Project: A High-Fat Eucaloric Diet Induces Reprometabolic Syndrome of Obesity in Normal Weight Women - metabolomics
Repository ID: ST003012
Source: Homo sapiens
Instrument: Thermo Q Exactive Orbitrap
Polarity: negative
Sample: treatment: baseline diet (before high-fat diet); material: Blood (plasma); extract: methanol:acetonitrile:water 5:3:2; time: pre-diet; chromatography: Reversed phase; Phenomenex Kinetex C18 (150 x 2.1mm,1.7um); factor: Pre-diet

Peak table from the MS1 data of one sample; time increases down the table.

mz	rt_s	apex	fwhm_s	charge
203.020	38	2.7e5	2	-
167.043	38	2.6e5	6	-
243.039	38	1.9e5	2	-
411.004	38	1.4e5	1	-
205.017	38	7.2e4	2	-
249.021	38	6.9e4	2	-
418.043	38	5.4e4	2	-
182.986	38	2.5e4	2	-
313.113	38	3.5e5	2	-
146.058	38	2.5e5	2	-
292.059	38	1.3e5	2	-
213.049	38	1.1e5	3	-
265.021	38	6.9e4	3	-
274.141	38	5.9e4	2	-
214.048	38	3.6e4	1	-
430.064	38	3.5e4	2	-
210.065	38	3.5e4	1	-
302.147	38	3.4e4	1	-
405.048	38	3.3e4	3	-
130.050	39	3.6e5	2	-
159.029	39	3.6e5	2	-
323.110	39	3.2e5	1	1
117.018	39	2.9e5	2	-
175.024	39	2.8e5	2	-
125.023	39	2.5e5	2	-
269.088	39	2.5e5	2	-
213.017	39	2.4e5	2	-
193.035	39	1.9e5	2	-
120.011	39	1.7e5	2	-
299.098	39	1.4e5	2	-
237.061	39	1.4e5	2	-
247.023	39	1.4e5	2	-
353.561	39	1.2e5	1	-
222.062	39	1.1e5	2	-
357.104	39	1.1e5	2	-
141.018	39	1.1e5	2	-
461.086	39	1.1e5	1	-
300.076	39	1.1e5	1	-
226.057	39	1.1e5	2	-
310.115	39	1.1e5	2	-
344.075	39	1.1e5	1	-
347.108	39	1.0e5	2	-
204.981	39	1.0e5	2	-
167.082	39	9.8e4	1	-
271.068	39	9.1e4	2	-
320.158	39	8.9e4	1	-
218.067	39	8.3e4	2	-
434.107	39	7.7e4	2	-
424.032	39	7.3e4	1	-
342.140	39	6.9e4	1	-
138.022	39	6.5e4	1	-
353.062	39	6.4e4	1	-
341.109	39	6.1e4	2	-
296.099	39	5.8e4	2	-
355.137	39	5.8e4	3	-
275.018	39	5.5e4	2	-
159.077	39	5.4e4	4	-
261.979	39	5.1e4	3	-
488.035	39	5.1e4	5	-
272.066	39	5.0e4	2	-
97.028	39	4.9e4	4	-
242.052	39	4.0e4	3	-
193.023	39	3.4e4	3	-
509.094	39	3.1e4	5	-
156.027	39	2.9e4	2	-
287.994	39	2.8e4	8	-
95.012	39	2.4e5	2	-
83.012	39	1.1e5	2	-
134.060	39	1.0e5	1	-
99.044	39	6.0e4	4	-
200.054	39	4.0e4	3	-
186.038	39	3.2e4	2	-
358.115	39	3.5e5	2	-
102.055	39	2.7e5	2	-
307.115	39	1.7e5	2	-
157.036	39	1.3e5	2	-
132.065	39	6.4e4	3	-
282.120	39	6.3e4	1	-
321.081	39	5.3e4	2	-
217.048	39	4.2e4	1	-
296.992	39	3.8e4	2	-
287.086	39	2.8e4	2	-
367.106	40	4.3e5	1	-
310.126	40	1.7e5	2	-
151.060	40	1.6e5	2	-
306.167	40	1.2e5	1	-
176.092	40	1.2e5	2	-
153.016	40	1.0e5	5	-
340.162	40	1.0e5	1	-
381.102	40	8.5e4	3	-
162.076	40	7.7e4	2	-
366.109	40	7.5e4	2	-
227.104	40	7.4e4	2	-
201.038	40	7.3e4	5	-
261.060	40	5.7e4	4	-
546.041	40	2.6e4	3	-
220.119	40	2.8e5	2	1
206.103	40	2.3e5	2	-
151.039	40	1.4e5	2	-
142.050	40	1.1e5	2	-
196.074	40	8.5e4	2	-
222.098	40	6.9e4	2	-
196.058	40	6.3e4	1	-
342.998	40	2.6e4	10	-
347.014	40	2.5e4	8	-
199.037	40	2.3e5	2	-
134.027	40	1.5e5	1	-
151.025	40	1.5e5	1	-
91.054	40	7.7e4	2	-
215.041	40	7.6e4	3	-
197.067	41	4.1e5	1	1
279.039	41	2.0e5	2	-
245.078	41	1.9e5	1	-
157.086	41	1.8e5	1	-
159.102	41	1.4e5	1	-
79.956	41	1.4e5	1	-
328.108	41	1.4e5	1	-
143.070	41	1.4e5	2	-
140.009	41	1.3e5	2	-
165.076	41	1.3e5	1	-
194.045	41	1.0e5	2	-
241.999	41	9.0e4	8	-
184.097	41	8.7e4	1	-
113.047	41	7.2e4	1	-
150.039	41	7.2e4	1	-
188.092	41	6.9e4	1	-
145.086	41	6.7e4	1	-
117.067	41	6.6e4	1	-
161.038	41	5.8e4	2	-
238.025	41	5.8e4	1	-
334.126	41	5.8e4	2	-
153.030	41	5.6e4	1	-
135.044	41	4.9e4	2	-
161.099	41	4.4e4	9	-
169.086	41	4.4e4	1	-
144.065	41	4.3e4	3	-
205.052	41	3.5e4	3	-
185.042	41	3.4e4	2	-
155.070	41	3.4e4	4	-
201.025	41	3.3e4	7	-
164.038	41	3.1e4	5	-
144.915	41	2.8e4	5	-
115.006	41	2.6e4	9	-
141.091	41	2.5e4	4	-
100.932	41	2.6e5	3	-
130.943	41	2.6e5	4	-
283.994	41	1.9e5	9	-
304.000	41	1.7e5	8	-
310.151	41	1.3e5	1	-
171.102	41	1.2e5	2	-
331.995	41	1.1e5	8	-
202.048	41	7.1e4	1	-
171.048	41	7.0e4	3	-
156.022	41	6.0e4	5	-
142.995	41	5.3e4	4	-
441.060	41	4.7e4	3	-
121.030	41	4.6e4	4	-
381.978	41	1.9e5	10	1
283.030	41	5.6e4	3	-
237.015	41	3.4e4	5	-
131.943	41	2.9e4	3	-
162.066	41	2.3e4	6	-
403.926	42	5.7e4	7	-
128.971	42	2.7e4	3	-
383.957	42	2.6e4	2	-
215.010	42	2.5e4	11	-
330.034	42	2.3e4	5	-
143.915	42	2.1e5	5	-
288.001	42	1.2e5	10	-
285.003	42	9.7e4	10	1
116.971	42	8.0e4	4	-
160.935	42	7.9e4	5	-
154.927	42	5.2e4	6	-
116.923	42	3.5e4	5	-
118.968	42	2.6e4	3	-
155.058	42	2.5e4	5	-
153.066	42	2.3e4	6	-
132.945	42	2.2e4	6	-
174.076	42	2.2e4	6	-
127.075	42	2.2e4	7	-
142.061	42	2.2e4	7	-
630.993	42	1.9e4	3	-
361.959	42	1.9e4	4	-
181.000	42	1.8e4	4	-
108.995	42	3.7e5	6	-
85.039	42	1.8e5	9	-
155.065	42	1.4e5	7	-
99.005	42	1.2e5	7	-
98.965	42	7.2e4	7	-
105.044	42	5.0e4	9	-
160.061	42	4.8e4	8	-
118.898	42	4.2e4	10	-
99.055	42	3.3e4	8	-
125.071	42	3.3e4	3	-
178.972	42	3.0e4	8	-
135.055	42	2.8e4	6	-
138.986	42	2.6e4	4	-
81.044	42	2.4e4	7	-
108.044	42	2.3e4	5	-
351.998	42	2.2e4	6	-
108.055	42	2.0e4	5	-
169.017	42	1.6e4	3	-
110.071	42	1.6e4	8	-
92.927	43	5.1e4	6	-
109.995	43	1.6e4	5	-
176.043	43	1.1e5	7	-
74.960	43	4.8e4	11	-
325.982	43	4.0e4	5	-
198.954	43	3.4e4	5	-
113.021	43	2.7e4	5	-
187.072	43	1.6e4	16	-
214.018	43	1.5e4	5	-
185.118	43	1.4e4	5	-
77.968	43	1.4e4	41	-
138.970	43	1.3e4	7	-
100.984	44	1.4e5	10	-
96.976	44	1.1e5	5	-
148.988	44	6.0e4	5	-
212.020	44	5.1e4	6	-
383.987	44	3.5e4	5	-
186.973	44	3.5e4	5	-
187.010	44	3.3e4	6	-
118.950	44	2.8e4	7	-
118.941	44	2.7e4	44	-
159.938	44	2.6e4	5	-
255.233	44	2.5e4	7	-
117.003	44	2.3e4	7	-
76.957	44	2.3e4	7	-
127.977	44	1.7e4	15	-
443.920	44	1.7e4	7	-
351.013	44	1.6e4	6	-
344.956	44	1.6e4	2	-
183.077	44	1.4e4	10	-
122.966	44	1.4e4	15	-
152.970	45	1.8e4	10	-
135.894	46	2.5e5	29	-
216.853	46	2.4e5	23	-
132.922	46	2.3e5	16	-
195.905	46	2.3e5	15	1
115.919	46	1.8e5	16	1
132.899	46	1.2e5	29	-
150.889	46	1.0e5	10	-
217.854	46	5.5e4	19	-
196.894	46	4.3e4	11	-
152.886	46	3.7e4	7	-
237.871	46	3.6e4	42	-
214.859	46	3.2e4	17	-
168.910	46	2.7e4	10	-
316.890	46	2.4e4	7	-
138.889	46	2.3e4	18	-
403.960	46	2.3e4	6	-
369.983	46	2.1e4	9	-
210.921	46	1.9e4	25	-
461.965	46	1.9e4	19	-
144.974	46	1.8e4	7	-
214.939	46	1.7e4	25	-
210.901	46	1.6e4	10	-
136.969	46	1.3e4	3	-
120.895	46	1.3e4	5	-
196.928	46	1.3e4	4	-
186.876	46	1.3e4	5	-
176.894	46	1.3e4	3	-
96.976	46	1.1e5	3	-
192.911	46	6.8e4	21	-
196.902	46	4.5e4	12	-
174.886	46	4.2e4	24	-
116.923	46	4.1e4	7	-
133.922	46	3.0e4	16	-
222.976	46	2.2e4	16	-
174.986	46	1.9e4	4	-
176.883	46	1.3e4	25	-
99.990	49	3.5e4	3	-
116.923	49	5.6e4	10	-
168.077	49	5.3e4	14	-
116.924	49	4.9e4	6	-
116.931	49	4.8e4	18	-
226.075	49	4.2e4	4	-
238.870	49	4.1e4	44	-
196.885	49	3.4e4	40	-
198.074	49	2.7e4	7	-
200.858	49	2.5e4	20	-
174.933	49	2.2e4	31	-
170.079	49	2.1e4	6	-
218.852	49	2.0e4	19	-
130.092	49	2.0e4	7	-
132.090	49	1.5e4	2	-
212.090	49	1.4e4	5	-
283.083	49	1.4e4	3	-
122.032	50	1.4e4	17	-
230.916	51	1.7e4	41	-
174.946	51	1.2e5	34	-
240.871	51	5.5e4	44	-
295.831	51	3.3e4	16	-
236.870	51	2.1e4	26	-
161.011	52	1.8e4	37	-
213.005	53	2.8e4	8	-
118.926	54	2.3e5	15	-
212.002	55	3.3e5	8	-
294.831	55	9.0e4	21	-
213.998	55	1.7e4	7	-
208.961	55	1.6e4	23	-
131.035	56	1.4e4	7	-
340.796	56	1.3e4	19	-
174.055	56	2.6e4	7	-
117.931	56	1.4e4	19	-
172.993	56	1.4e4	17	-
130.956	57	4.4e4	31	-
116.923	57	4.5e4	4	-
204.066	58	1.5e4	11	-
153.018	59	1.8e4	9	-
202.051	59	1.4e4	4	-
116.924	60	6.1e4	3	-
116.923	60	5.7e4	12	-
117.029	60	3.9e4	37	-
157.024	60	1.6e4	35	-
194.057	61	2.1e4	10	-
189.078	61	1.4e4	25	-
160.935	61	1.3e4	5	-
100.998	62	2.4e5	2	-
97.003	62	4.9e4	39	-
90.008	62	4.3e4	3	-
99.990	62	3.6e4	4	-
118.003	62	1.3e4	8	-
203.002	62	1.5e5	6	1
165.041	62	5.3e4	14	-
275.881	62	1.4e4	32	-
156.004	63	3.4e4	49	-
99.027	63	2.4e4	53	-
80.024	63	2.3e4	31	-
186.997	63	2.0e4	5	-
116.932	63	5.3e4	18	-
107.035	63	2.9e4	37	-
107.043	63	2.8e4	32	-
239.871	63	2.5e4	42	-
114.038	63	2.3e4	27	-
121.051	63	2.1e4	22	-
161.913	63	2.0e4	34	-
136.014	63	2.0e4	36	-
223.097	63	1.7e4	8	-
144.040	63	1.4e4	35	-
138.018	63	1.4e4	38	-
117.931	63	1.3e4	33	-
113.071	64	2.3e4	11	-
131.035	64	1.7e4	6	-
167.057	64	1.5e4	41	-
141.029	64	6.4e4	39	-
93.008	64	6.0e4	41	-
94.003	64	3.1e4	11	-
152.938	64	6.7e4	43	-
180.041	64	1.9e4	33	-
132.953	64	1.7e4	10	-
158.056	64	1.4e4	20	-
221.958	65	2.7e4	42	-
157.051	65	1.4e4	30	-
89.013	65	1.3e4	42	-
132.019	66	1.4e4	32	-
122.974	66	2.9e4	40	-
80.000	66	2.4e4	4	-
131.035	66	2.0e4	5	-
184.072	66	1.4e4	34	-
177.077	66	1.4e4	29	-
112.003	67	3.9e4	35	-
96.983	67	3.3e4	44	-
310.902	67	2.4e4	32	-
109.003	67	2.3e4	41	-
121.003	67	1.5e4	34	-
123.030	67	1.5e4	37	-
205.073	67	1.5e4	13	-
114.933	67	4.1e5	44	-
165.074	67	1.1e5	13	-
118.931	67	6.5e4	45	-
117.066	67	6.1e4	35	-
141.985	67	3.6e4	33	-
116.024	67	3.1e4	36	-
232.059	67	2.6e4	11	-
149.035	67	2.2e4	21	-
208.934	67	2.1e4	21	-
147.044	67	2.0e4	12	-
260.060	67	1.9e4	11	-
171.040	67	1.8e4	36	-
123.038	67	1.6e4	25	-
207.942	67	1.6e4	35	-
137.054	67	1.5e4	32	-
288.899	67	1.4e4	34	-
126.038	67	1.3e4	36	-
139.014	67	2.6e4	34	-
160.938	67	2.1e4	31	-
173.046	67	1.4e4	17	-
86.023	69	3.3e5	2	-
131.035	71	1.4e4	3	-
214.072	71	1.4e4	14	-
174.954	71	1.4e5	40	-
115.014	71	5.9e4	37	-
257.925	71	4.1e4	35	-
234.872	71	3.6e4	44	-
220.960	71	3.4e4	39	-
144.922	71	3.3e4	35	-
156.040	71	3.2e4	32	-
242.873	71	2.4e4	40	-
155.946	71	2.3e4	37	-
